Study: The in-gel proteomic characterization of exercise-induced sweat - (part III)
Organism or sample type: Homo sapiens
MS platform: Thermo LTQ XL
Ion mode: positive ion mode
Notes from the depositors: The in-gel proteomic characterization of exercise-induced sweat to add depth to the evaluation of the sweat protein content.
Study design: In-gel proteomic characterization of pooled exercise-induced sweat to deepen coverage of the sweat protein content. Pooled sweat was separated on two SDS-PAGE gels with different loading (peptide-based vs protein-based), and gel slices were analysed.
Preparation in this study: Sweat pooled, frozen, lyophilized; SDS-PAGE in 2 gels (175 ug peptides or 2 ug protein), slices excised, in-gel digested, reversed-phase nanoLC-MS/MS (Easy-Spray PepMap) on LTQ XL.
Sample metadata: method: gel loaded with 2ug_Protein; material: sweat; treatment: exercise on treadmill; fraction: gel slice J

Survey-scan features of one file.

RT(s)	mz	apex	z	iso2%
1453	831.306	2.7e5	1	-
1453	1503.712	2.5e5	1	49
1453	456.175	1.6e5	-	-
1453	798.309	1.5e5	-	-
1453	1519.683	1.4e5	1	-
1453	1490.725	1.2e5	1	-
1453	454.265	9.3e4	-	-
1453	1525.690	7.8e4	-	-
1453	1154.441	7.1e4	-	-
1453	965.485	6.4e4	-	-
1458	787.303	3.8e5	1	18
1458	733.471	1.5e5	-	-
1458	786.296	1.5e5	-	-
1458	629.820	1.5e5	-	-
1458	1112.423	1.3e5	-	-
1458	717.362	1.0e5	-	-
1458	368.229	7.8e4	-	-
1458	1411.472	7.0e4	-	-
1458	771.833	6.5e4	-	-
1458	870.888	5.2e4	-	-
1458	1019.456	5.0e4	-	-
1458	835.371	4.6e4	-	-
1458	699.413	4.6e4	-	-
1464	386.170	2.8e5	2	-
1464	948.414	2.5e5	2	-
1464	621.502	1.8e5	-	-
1464	948.163	1.6e5	2	-
1464	809.286	1.1e5	-	-
1464	1397.508	9.4e4	-	-
1464	414.165	6.7e4	-	-
1464	779.377	3.8e4	-	-
1469	747.401	3.6e5	1	-
1469	756.852	2.8e5	-	-
1469	1022.543	1.3e5	-	-
1469	1526.697	9.1e4	-	-
1469	376.185	8.1e4	-	-
1475	1050.144	4.3e5	-	-
1475	695.276	4.0e5	2	-
1475	505.191	3.3e5	-	-
1475	974.111	3.3e5	-	-
1475	1347.517	3.2e5	1	20
1475	783.604	2.3e5	-	-
1475	674.262	2.3e5	2	-
1475	628.339	2.0e5	-	-
1475	527.244	1.8e5	-	-
1475	456.207	1.8e5	-	-
1475	509.233	1.4e5	-	-
1475	1389.546	1.3e5	-	-
1475	484.202	1.2e5	-	-
1475	820.369	1.1e5	-	-
1475	571.233	1.1e5	-	-
1475	1001.491	9.3e4	-	-
1475	1186.517	8.4e4	-	-
1475	363.218	7.2e4	-	-
1475	416.260	7.1e4	-	-
1475	621.349	6.5e4	-	-
1475	758.411	6.1e4	-	-
1475	379.175	5.8e4	-	-
1475	1105.440	5.2e4	-	-
1481	893.646	4.2e5	-	-
1481	950.431	3.4e5	3	-
1481	773.338	3.3e5	-	-
1481	999.484	3.2e5	-	-
1481	369.176	3.2e5	-	-
1481	805.334	2.8e5	-	-
1481	816.615	2.6e5	-	-
1481	885.439	2.5e5	1	-
1481	734.301	2.0e5	-	-
1481	783.101	1.3e5	-	-
1481	816.116	1.2e5	-	-
1481	733.269	1.1e5	-	-
1481	657.636	6.9e4	-	-
1481	368.701	5.1e4	-	-
1486	879.068	4.3e5	-	-
1486	1147.512	3.9e5	-	-
1486	733.328	2.2e5	-	-
1486	1147.847	2.1e5	-	-
1486	955.771	2.0e5	-	-
1486	793.314	1.9e5	-	-
1486	778.354	1.8e5	-	-
1486	733.283	1.0e5	-	-
1486	694.285	8.6e4	-	-
1486	633.775	5.5e4	-	-
1486	358.191	5.2e4	-	-
1491	715.376	1.6e5	-	-
1491	1112.628	1.3e5	-	-
1491	593.327	1.2e5	-	-
1491	405.175	1.0e5	-	-
1491	820.121	7.4e4	-	-
1491	389.238	5.0e4	-	-
1491	1067.454	4.9e4	-	-
1496	1372.572	2.3e5	-	-
1496	523.284	9.2e4	-	-
1496	759.349	9.1e4	-	-
1501	480.232	1.9e5	-	-
1501	964.481	1.3e5	1	-
1501	1411.661	1.0e5	-	-
1501	556.817	8.3e4	-	-
1501	1393.554	7.8e4	-	-
1501	822.274	5.5e4	-	-
1507	733.429	3.7e5	1	-
1507	784.337	1.1e5	-	-
1507	1196.490	4.9e4	-	-
1507	463.236	3.1e4	-	-
1521	854.871	4.0e5	-	-
1521	855.372	1.5e5	-	-
1521	1421.475	6.0e4	-	-
1521	1417.484	5.3e4	-	-
1521	446.205	4.4e4	-	-
1521	1082.920	4.3e4	-	-
1526	866.685	3.4e5	-	-
1526	865.375	2.9e5	-	-
1526	733.314	1.5e5	-	-
1526	1410.469	1.1e5	1	-
1526	733.471	9.6e4	-	-
1526	604.255	5.2e4	-	-
1526	789.307	4.7e4	-	-
1531	791.362	2.9e5	-	-
1531	1400.519	1.0e5	1	-
1531	705.238	7.6e4	-	-
1531	794.318	7.4e4	-	-
1531	1411.157	6.4e4	-	-
1531	1409.464	6.2e4	-	-
1531	359.210	4.2e4	-	-
1531	764.337	4.0e4	-	-
1537	692.795	3.4e5	2	-
1537	595.607	2.9e5	-	-
1537	791.611	2.1e5	-	-
1537	653.270	2.1e5	-	-
1537	653.520	2.1e5	2	-
1537	1003.929	2.0e5	-	-
1537	1036.424	1.2e5	-	-
1537	359.186	8.4e4	-	-
1537	670.777	8.3e4	-	-
1537	1077.430	7.3e4	-	-
1537	1363.502	6.7e4	-	-
1537	698.367	6.6e4	-	-
1537	497.188	6.3e4	-	-
1537	871.361	5.9e4	-	-
1537	598.248	5.9e4	-	-
1537	434.151	4.8e4	-	-
1537	745.363	4.6e4	-	-
1537	1064.443	4.2e4	-	-
1537	668.746	3.3e4	-	-
1542	864.389	3.2e5	-	-
1542	765.838	1.1e5	-	-
1542	682.250	1.0e5	-	-
1542	1384.584	7.0e4	1	-
1542	581.273	6.9e4	-	-
1542	1208.509	6.5e4	-	-
1542	750.295	6.2e4	-	-
1542	504.174	5.5e4	-	-
1542	1108.460	5.1e4	-	-
1542	482.259	5.0e4	-	-
1542	460.112	4.3e4	-	-
1548	764.265	1.3e5	-	-
1548	1392.551	1.1e5	-	-
1548	1381.513	9.4e4	-	-
1548	595.035	8.0e4	-	-
1548	678.736	6.5e4	-	-
1548	731.264	6.3e4	-	-
1548	765.767	6.3e4	-	-
1548	756.778	6.0e4	-	-
1548	769.297	5.1e4	-	-
1554	866.352	3.0e5	3	-
1554	1360.557	1.7e5	-	-
1554	1024.942	1.5e5	-	-
1554	1380.532	1.5e5	-	-
1554	1299.024	1.0e5	-	-
1554	691.759	7.4e4	-	-
1554	884.393	5.8e4	-	-
1554	590.265	4.4e4	-	-
1554	518.213	4.3e4	-	-
1561	825.358	2.6e5	-	-
1561	825.607	2.0e5	-	-
1561	693.781	1.2e5	-	-
1561	688.385	8.1e4	-	-
1561	733.297	7.0e4	-	-
1561	573.053	4.1e4	-	-
1567	1394.499	3.7e5	1	31
1567	699.758	7.5e4	-	-
1567	1416.478	7.0e4	-	-
1567	704.759	6.5e4	-	-
1567	716.727	6.1e4	-	-
1567	1004.378	5.4e4	-	-
1573	1338.481	1.4e5	-	-
1573	690.781	8.5e4	-	-
1573	708.743	6.0e4	-	-
1573	767.267	6.0e4	-	-
1573	700.764	5.9e4	-	-
1573	657.321	4.1e4	-	-
1573	1244.438	3.7e4	-	-
1573	376.186	3.0e4	-	-
1580	1035.165	4.2e5	2	-
1580	792.353	2.3e5	-	-
1580	930.402	1.4e5	-	-
1580	1034.916	1.1e5	-	-
1580	876.393	4.5e4	-	-
1580	713.246	4.0e4	-	-
1580	547.726	3.8e4	-	-
1587	863.888	3.9e5	1	-
1587	717.229	4.2e4	-	-
1593	867.893	2.7e5	-	-
1593	867.643	1.6e5	-	-
1593	748.353	7.5e4	-	-
1593	764.840	3.1e4	-	-
1599	1364.511	4.1e4	-	-
1599	445.118	3.4e4	-	-
1604	778.671	1.9e5	-	-
1604	664.917	9.3e4	-	-
1604	1057.452	8.1e4	-	-
1604	1025.190	6.6e4	-	-
1604	1299.524	5.9e4	-	-
1604	1408.518	2.9e4	-	-
1610	820.291	4.7e4	-	-
1610	701.263	4.5e4	-	-
1610	719.269	3.7e4	-	-
1610	598.250	3.6e4	-	-
1610	413.129	2.2e4	-	-
1617	653.520	2.9e5	2	-
1617	676.802	2.4e5	-	-
1617	653.769	1.8e5	-	-
1617	677.054	1.5e5	-	-
1617	937.800	4.9e4	-	-
1617	474.236	3.6e4	-	-
1617	853.287	2.9e4	-	-
1623	654.759	1.5e5	-	-
1623	655.009	1.1e5	-	-
1623	1348.519	8.5e4	-	-
1623	872.344	6.3e4	3	-
1623	377.656	4.3e4	-	-
1623	454.265	3.6e4	-	-
1631	674.261	1.7e5	-	-
1631	688.384	3.4e4	-	-
1631	357.066	2.5e4	-	-
1638	716.359	1.9e5	1	-
1638	682.253	8.5e4	-	-
1638	781.834	7.8e4	-	-
1638	873.339	6.2e4	-	-
1638	853.332	5.6e4	-	-
1638	775.325	2.6e4	-	-
1645	513.276	3.7e5	-	-
1645	642.318	2.4e5	-	-
1645	879.885	2.1e5	-	-
1645	1033.480	2.0e5	-	-
1645	442.239	1.9e5	-	-
1645	399.689	1.8e5	-	-
1645	389.238	1.6e5	-	-
1645	979.290	1.4e5	-	-
1645	461.728	1.3e5	-	-
1645	979.146	1.2e5	-	-
1645	887.870	1.1e5	-	-
1645	888.372	4.6e4	-	-
1645	575.316	3.4e4	-	-
1651	918.384	6.9e4	1	-
1651	733.256	6.6e4	1	-
1651	386.671	6.4e4	-	-
1651	644.337	5.8e4	-	-
1651	1144.510	5.6e4	-	-
1651	1111.520	5.3e4	-	-
1651	1349.519	4.7e4	-	-
1651	741.433	3.8e4	-	-
1651	415.035	3.2e4	-	-
1658	771.925	2.8e5	2	-
1658	1366.493	5.4e4	-	-
1666	665.408	2.2e5	2	-
1666	443.941	2.1e5	3	-
1666	683.748	7.3e4	-	-
1666	601.363	5.7e4	-	-
1666	675.263	4.9e4	-	-
1666	378.128	4.1e4	-	-
1666	366.138	2.2e4	-	-
1672	561.782	8.3e4	-	-
1672	718.772	8.0e4	-	-
1685	621.001	2.1e5	2	-
1692	718.269	7.8e4	-	-
1699	521.248	3.9e5	-	-
1699	1314.560	3.7e5	-	-
1699	998.442	3.5e5	2	-
1699	683.952	3.3e5	-	-
1699	628.289	3.2e5	3	-
1699	927.433	2.9e5	-	-
1699	1028.437	2.9e5	2	-
1699	1044.400	2.5e5	2	-
1699	1032.908	2.5e5	2	-
1699	1036.415	1.9e5	2	-
1699	659.953	1.8e5	-	-
1699	390.209	1.8e5	-	-
1699	759.346	1.1e5	-	-
1699	1021.458	6.8e4	2	-
1699	1259.606	5.6e4	-	-
1704	656.969	4.0e5	-	-
1704	684.620	1.8e5	-	-
1704	692.943	6.3e4	-	-
1704	1055.415	5.3e4	-	-
1710	1031.441	4.3e5	2	-
1710	715.324	4.2e5	-	-
1710	414.707	4.1e5	-	-
1710	1169.514	3.0e5	2	-
1710	749.358	2.4e5	-	-
1710	974.898	1.9e5	2	-
1710	427.181	1.5e5	-	-
1710	1230.539	1.4e5	1	-
1710	731.007	9.8e4	-	-
1715	376.222	3.1e5	1	-
1715	1045.973	2.9e5	2	-
1715	1124.019	2.4e5	2	-
1715	995.451	1.5e5	2	-
1715	563.934	8.7e4	-	-
1715	489.305	8.5e4	-	-
1715	617.364	4.7e4	-	-
1719	1152.497	4.2e5	1	-
1719	1234.035	2.8e5	2	-
1719	377.129	2.6e5	-	-
1719	1039.419	2.4e5	2	-
1719	1154.001	2.1e5	-	-
1719	987.520	1.8e5	-	-
1719	875.388	1.7e5	-	-
1719	1081.510	1.3e5	2	-
1719	1210.043	1.3e5	2	-
1719	885.728	1.2e5	-	-
1719	1295.559	8.9e4	2	-
1719	620.321	8.3e4	-	-
1719	853.889	8.2e4	2	-
1719	864.043	7.2e4	-	-
1719	1086.587	6.5e4	-	-
1719	807.364	6.3e4	-	-
1719	1294.556	5.1e4	-	-
1719	630.310	3.2e4	-	-
1725	578.614	4.0e4	-	-
1732	672.402	2.5e4	-	-
1740	724.847	1.5e5	-	-
1740	1339.484	2.7e4	-	-
1740	430.087	2.5e4	-	-
1740	575.317	1.7e4	-	-
1748	902.062	9.2e4	-	-
1748	683.749	3.6e4	-	-
1748	871.397	2.6e4	-	-
1748	832.312	2.4e4	-	-
1748	358.252	2.0e4	-	-
1755	699.999	2.9e5	-	-
1755	700.166	2.8e5	-	-
1755	745.385	9.0e4	1	-
1755	784.381	5.7e4	-	-
1755	659.370	5.0e4	1	-
1755	445.118	3.1e4	-	-
1755	766.326	2.4e4	-	-
1763	600.869	3.8e5	2	-
1763	400.915	2.7e5	3	-
1763	487.785	1.9e5	-	-
1763	505.238	1.8e5	-	-
1763	618.322	1.8e5	-	-
1763	544.327	1.7e5	2	-
1763	861.480	1.7e5	1	-
1763	850.378	1.3e5	3	-
1763	1200.732	1.1e5	1	-
1763	974.564	7.0e4	-	-
1763	1020.450	6.9e4	2	-
1763	431.243	6.9e4	-	-
1763	844.490	6.1e4	-	-
1763	488.287	4.8e4	-	-
1763	360.118	3.3e4	-	-
1763	670.244	3.1e4	-	-
1763	427.301	2.4e4	-	-
1763	1340.483	1.5e4	-	-
1770	818.376	4.4e4	-	-
1770	860.966	3.0e4	-	-
1770	588.095	1.7e4	-	-
1777	905.396	2.8e5	2	-
1777	564.626	1.8e5	-	-
1777	845.934	1.8e5	-	-
1777	759.400	8.0e4	-	-
1777	728.259	3.6e4	-	-
1777	375.992	1.2e4	-	-
1785	704.088	3.9e4	-	-
1791	390.233	3.1e5	1	-
1791	632.359	1.9e5	1	-
1791	592.274	1.8e5	2	-
1791	600.257	1.7e5	2	-
1791	358.160	1.4e5	-	-
1791	838.569	1.4e5	-	-
1791	1183.542	1.4e5	-	-
1791	718.917	1.3e5	-	-
1791	858.418	1.3e5	-	-
1791	415.181	1.3e5	-	-
1791	718.774	1.2e5	-	-
1791	593.262	1.1e5	2	-
1791	838.402	1.0e5	3	-
1791	1061.900	9.6e4	-	-
1791	556.223	8.0e4	-	-
1791	487.201	7.8e4	-	-
1791	574.233	6.8e4	-	-
1791	1199.506	6.4e4	-	-
1791	603.265	6.2e4	-	-
1791	445.191	5.3e4	-	-
1791	427.181	4.8e4	-	-
1791	655.291	4.5e4	-	-
1791	682.106	3.8e4	-	-
1791	438.718	3.0e4	-	-
1791	576.227	1.3e4	-	-
